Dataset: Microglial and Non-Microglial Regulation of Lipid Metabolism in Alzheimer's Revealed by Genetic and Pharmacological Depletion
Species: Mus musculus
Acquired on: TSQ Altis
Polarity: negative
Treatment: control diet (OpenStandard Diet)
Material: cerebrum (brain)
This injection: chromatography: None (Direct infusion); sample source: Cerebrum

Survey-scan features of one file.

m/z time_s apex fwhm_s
967.5 11 2.3e4 3
891.8 11 2.0e4 14
688.8 12 7.3e4 8
699.2 12 6.2e4 5
677.5 12 6.2e4 6
759.4 12 6.1e4 8
605.8 12 6.0e4 14
607.8 12 6.0e4 6
662.7 12 5.9e4 18
848.1 12 5.8e4 6
638.8 12 5.6e4 26
674.0 12 5.6e4 13
644.0 12 5.4e4 5
730.7 12 5.1e4 27
940.2 12 5.1e4 7
703.7 12 5.0e4 6
621.8 12 4.9e4 14
858.2 12 4.6e4 6
794.1 12 4.6e4 5
799.2 12 4.5e4 7
749.4 12 4.5e4 5
928.2 12 4.4e4 7
651.5 12 4.3e4 7
757.9 12 4.2e4 7
636.6 12 4.1e4 13
786.9 12 3.8e4 6
872.5 12 3.7e4 17
842.1 12 3.7e4 6
773.7 12 3.7e4 4
938.6 12 3.5e4 22
753.6 12 3.5e4 11
854.1 12 3.3e4 5
874.9 12 3.2e4 9
622.5 12 3.0e4 7
971.6 12 2.8e4 18
909.8 12 2.6e4 14
603.8 13 7.9e4 10
600.3 13 7.7e4 12
746.2 13 7.6e4 5
684.7 13 6.7e4 7
657.1 13 6.2e4 11
704.0 13 6.1e4 10
729.6 13 5.5e4 12
676.7 13 5.5e4 9
729.0 13 5.5e4 17
963.4 13 5.4e4 4
798.3 13 5.3e4 9
683.9 13 5.2e4 9
601.8 13 5.2e4 5
655.2 13 5.1e4 5
675.0 13 4.9e4 3
890.2 13 4.8e4 7
652.7 13 4.8e4 10
977.5 13 4.3e4 6
903.3 13 4.3e4 5
823.4 13 4.2e4 8
856.6 13 4.1e4 13
880.9 13 4.1e4 6
707.0 13 4.0e4 4
732.6 13 3.7e4 11
809.7 13 3.7e4 14
982.0 13 3.7e4 12
967.0 13 3.6e4 2
801.0 13 3.5e4 12
910.2 13 3.3e4 13
807.8 13 3.3e4 8
990.5 13 3.3e4 9
993.5 13 3.2e4 6
819.5 13 3.0e4 13
901.5 13 2.9e4 6
996.8 13 1.9e4 9
678.2 14 1.2e5 11
627.1 14 7.8e4 11
791.1 14 7.0e4 8
628.9 14 6.7e4 19
609.8 14 6.4e4 11
644.9 14 6.0e4 6
665.0 14 6.0e4 6
736.0 14 5.8e4 26
722.1 14 5.7e4 6
789.2 14 5.5e4 11
673.4 14 5.3e4 11
773.0 14 5.1e4 7
666.1 14 4.8e4 14
960.1 14 4.6e4 8
945.8 14 4.3e4 4
739.1 14 4.3e4 8
714.2 14 4.3e4 6
718.3 14 4.3e4 17
611.7 14 4.3e4 5
933.8 14 4.1e4 14
887.9 14 3.7e4 10
825.3 14 3.6e4 4
983.7 14 3.5e4 10
831.0 14 3.1e4 6
918.7 14 3.1e4 11
719.0 14 7.6e4 9
602.2 14 7.4e4 7
744.4 14 7.2e4 9
762.8 14 7.1e4 9
833.5 14 6.8e4 5
857.2 14 6.5e4 10
700.1 14 5.6e4 11
652.1 14 5.5e4 18
760.0 14 5.5e4 12
660.9 14 5.2e4 5
610.3 14 5.2e4 6
754.0 14 5.1e4 14
780.4 14 5.0e4 12
917.0 14 5.0e4 8
781.7 14 4.8e4 12
680.8 14 4.6e4 9
740.0 14 4.6e4 5
814.6 14 4.4e4 8
782.8 14 4.3e4 8
985.3 14 4.2e4 9
926.5 14 4.2e4 14
905.1 14 4.2e4 9
970.2 14 3.9e4 8
965.3 14 3.8e4 7
846.8 14 3.7e4 9
868.5 14 3.5e4 12
949.4 14 3.3e4 19
853.3 14 3.1e4 6
912.9 14 2.9e4 10
989.6 14 2.8e4 14
987.3 14 2.5e4 11
682.0 15 7.8e4 9
628.0 15 7.7e4 11
774.1 15 6.7e4 12
623.0 15 6.3e4 9
682.8 15 5.9e4 17
639.3 15 5.7e4 10
641.0 15 5.5e4 10
702.1 15 5.4e4 8
640.2 15 5.4e4 11
818.6 15 4.9e4 4
972.7 15 4.7e4 13
906.1 15 4.5e4 12
979.9 15 4.4e4 9
981.3 15 4.4e4 13
974.0 15 4.3e4 15
895.3 15 4.2e4 12
930.6 15 3.9e4 18
785.6 15 3.9e4 4
922.0 15 3.6e4 10
737.9 16 7.1e4 6
627.5 16 6.5e4 4
651.9 16 6.0e4 6
758.5 16 5.8e4 30
762.2 16 5.1e4 10
812.4 16 5.1e4 10
768.0 16 5.0e4 11
716.0 16 4.9e4 13
698.0 16 4.9e4 22
856.2 16 4.7e4 14
962.3 16 4.7e4 10
751.9 16 4.6e4 11
731.8 16 4.6e4 22
936.1 16 4.3e4 6
984.5 16 4.2e4 5
825.6 16 4.1e4 7
782.2 16 3.9e4 13
827.7 16 3.8e4 12
937.5 16 3.3e4 17
904.2 16 3.2e4 9
726.1 17 7.5e4 6
733.0 17 6.3e4 10
806.2 17 6.1e4 9
655.9 17 5.6e4 13
743.1 17 5.5e4 8
614.7 17 5.1e4 6
808.3 17 4.7e4 22
955.0 17 4.7e4 14
896.3 17 4.7e4 10
742.0 17 4.6e4 14
941.3 17 4.5e4 10
935.3 17 4.5e4 8
718.0 17 4.3e4 10
954.0 17 4.3e4 8
877.8 17 4.2e4 13
871.0 17 3.6e4 15
960.9 17 3.4e4 9
934.8 17 2.2e4 10
748.3 18 7.9e4 5
675.8 18 7.2e4 8
789.6 18 6.7e4 13
685.2 18 6.5e4 10
631.1 18 5.9e4 14
860.4 18 5.7e4 13
931.3 18 5.4e4 4
698.6 18 5.2e4 13
819.2 18 5.1e4 12
948.1 18 5.1e4 6
648.8 18 4.6e4 10
973.5 18 4.5e4 11
892.6 18 4.1e4 27
864.4 18 4.0e4 6
801.9 18 3.1e4 4
661.4 18 6.8e4 10
928.7 18 5.9e4 14
852.8 18 5.9e4 8
716.8 18 5.6e4 26
623.9 18 5.5e4 26
705.7 18 5.1e4 16
657.9 18 5.0e4 14
821.3 18 4.9e4 5
982.6 18 4.7e4 22
650.9 18 4.6e4 11
889.6 18 4.5e4 32
808.8 18 4.2e4 14
961.7 18 4.2e4 10
950.4 18 4.1e4 13
691.2 18 3.5e4 6
998.7 18 2.8e4 15
680.2 19 6.9e4 28
841.3 19 6.7e4 9
637.7 19 6.6e4 4
613.8 19 6.0e4 6
626.4 19 5.6e4 15
664.6 19 5.5e4 5
734.6 19 5.4e4 5
618.1 19 5.3e4 30
777.5 19 5.3e4 14
811.3 19 5.2e4 12
893.0 19 5.1e4 10
724.0 19 4.7e4 18
711.8 19 4.7e4 8
765.8 19 4.6e4 9
851.7 19 4.5e4 11
660.5 19 4.5e4 14
717.6 19 4.5e4 13
970.5 19 4.1e4 16
755.7 19 3.7e4 5
884.3 19 3.6e4 6
987.7 19 3.5e4 10
915.6 19 3.0e4 33
651.2 20 1.0e5 4
612.1 20 7.5e4 5
749.1 20 7.4e4 5
694.3 20 7.1e4 5
747.3 20 6.0e4 11
693.5 20 6.0e4 10
974.9 20 5.3e4 3
733.8 20 5.2e4 11
649.1 20 4.9e4 6
713.7 20 4.8e4 16
832.0 20 4.7e4 18
799.8 20 4.2e4 14
944.1 20 4.2e4 13
859.2 20 4.0e4 8
829.4 20 3.9e4 6
803.2 20 3.8e4 6
909.4 20 3.7e4 16
929.2 20 2.8e4 16
923.2 20 1.6e4 4
708.1 21 8.0e4 14
658.8 21 6.4e4 12
670.4 21 5.8e4 6
756.4 21 5.7e4 8
609.5 21 5.4e4 6
699.4 21 5.0e4 9
819.9 21 5.0e4 5
701.5 21 4.6e4 19
740.8 21 4.4e4 10
927.6 21 4.3e4 17
969.2 21 4.2e4 6
823.6 21 4.0e4 9
957.0 21 3.4e4 26
976.6 21 3.4e4 15
925.6 21 3.2e4 17
967.6 21 2.7e4 6
992.0 21 2.5e4 6
990.2 21 2.5e4 10
600.9 22 8.3e4 6
773.4 22 6.3e4 10
844.7 22 5.9e4 23
742.7 22 5.9e4 8
796.2 22 5.8e4 8
917.6 22 5.7e4 2
815.1 22 5.5e4 13
897.5 22 5.2e4 7
723.1 22 5.1e4 17
654.1 22 5.0e4 20
645.7 22 4.8e4 16
880.1 22 4.4e4 15
964.9 22 4.3e4 9
676.7 22 4.2e4 3
805.0 22 3.8e4 11
945.7 22 3.3e4 9
988.5 22 3.0e4 10
763.8 22 7.2e4 25
748.6 22 6.9e4 26
683.6 22 6.2e4 14
838.6 22 5.4e4 7
640.5 22 5.1e4 8
867.0 22 5.0e4 7
753.0 22 5.0e4 14
787.8 22 4.4e4 6
800.7 22 4.3e4 6
859.9 22 3.9e4 7
916.2 22 3.6e4 13
883.1 22 3.6e4 8
637.4 22 3.5e4 10
981.6 22 2.5e4 4
806.6 23 7.8e4 16
606.2 23 6.6e4 11
705.3 23 6.2e4 6
639.8 23 6.2e4 15
711.3 23 6.1e4 4
839.6 23 5.6e4 14
854.7 23 5.3e4 11
721.3 23 4.9e4 14
926.9 23 4.9e4 5
665.8 23 4.8e4 13
724.4 23 4.7e4 14
642.5 23 4.7e4 9
636.5 23 4.1e4 3
972.1 23 3.6e4 7
997.6 23 3.1e4 6
829.8 23 3.0e4 4
656.5 23 2.7e4 5
738.4 24 6.9e4 9
692.8 24 6.0e4 5
665.0 24 5.9e4 11
850.3 24 5.2e4 10
702.0 24 5.2e4 8
933.3 24 4.5e4 14
714.4 24 4.5e4 12
994.9 24 4.3e4 8
776.2 24 4.3e4 10
756.9 24 4.1e4 10
850.8 24 3.9e4 6
901.6 24 3.4e4 6
995.3 24 2.5e4 10
829.1 24 2.3e4 6
619.8 25 7.5e4 9
658.3 25 7.1e4 13
763.0 25 6.7e4 15
786.7 25 5.4e4 26
863.8 25 5.3e4 34
810.9 25 4.9e4 12
864.8 25 4.9e4 17
837.4 25 4.6e4 14
861.8 25 4.5e4 11
966.1 25 3.6e4 6
999.1 25 3.3e4 6
931.3 25 3.3e4 6
924.0 25 3.2e4 14
993.2 25 3.1e4 9
890.8 25 3.0e4 6
621.4 25 2.6e4 3
685.1 26 7.5e4 3
704.9 26 6.2e4 11
681.0 26 6.0e4 19
820.4 26 5.4e4 13
807.5 26 5.2e4 26
827.0 26 4.8e4 9
602.3 26 4.6e4 5
849.4 26 4.5e4 10
945.1 26 4.2e4 18
719.9 26 4.0e4 6
842.2 26 3.6e4 11
822.0 26 3.6e4 7
873.3 26 3.1e4 28
894.8 26 3.1e4 14
998.1 26 2.9e4 5
675.3 26 6.3e4 6
644.4 26 6.3e4 11
637.0 26 6.2e4 15
731.1 26 5.6e4 10
669.1 26 5.3e4 24
953.4 26 5.2e4 6
632.6 26 5.1e4 12
654.8 26 5.1e4 21
795.5 27 7.1e4 27
725.1 27 6.8e4 6
685.7 27 6.4e4 21
677.1 27 5.7e4 18
719.5 27 5.4e4 13
689.6 27 5.2e4 5
870.7 27 4.3e4 4
798.5 27 4.3e4 15
922.9 27 4.0e4 8
913.7 27 3.6e4 6
938.0 27 3.5e4 15
814.0 27 3.5e4 20
875.4 27 3.4e4 10
612.9 28 7.5e4 14
743.1 28 7.3e4 8
788.7 28 6.8e4 8
737.8 28 5.8e4 12
964.4 28 5.4e4 4
682.3 28 4.8e4 6
866.7 28 4.8e4 6
705.7 28 4.8e4 10
715.8 28 4.6e4 10
859.4 28 4.3e4 12
943.9 28 4.3e4 18
937.3 28 3.7e4 10
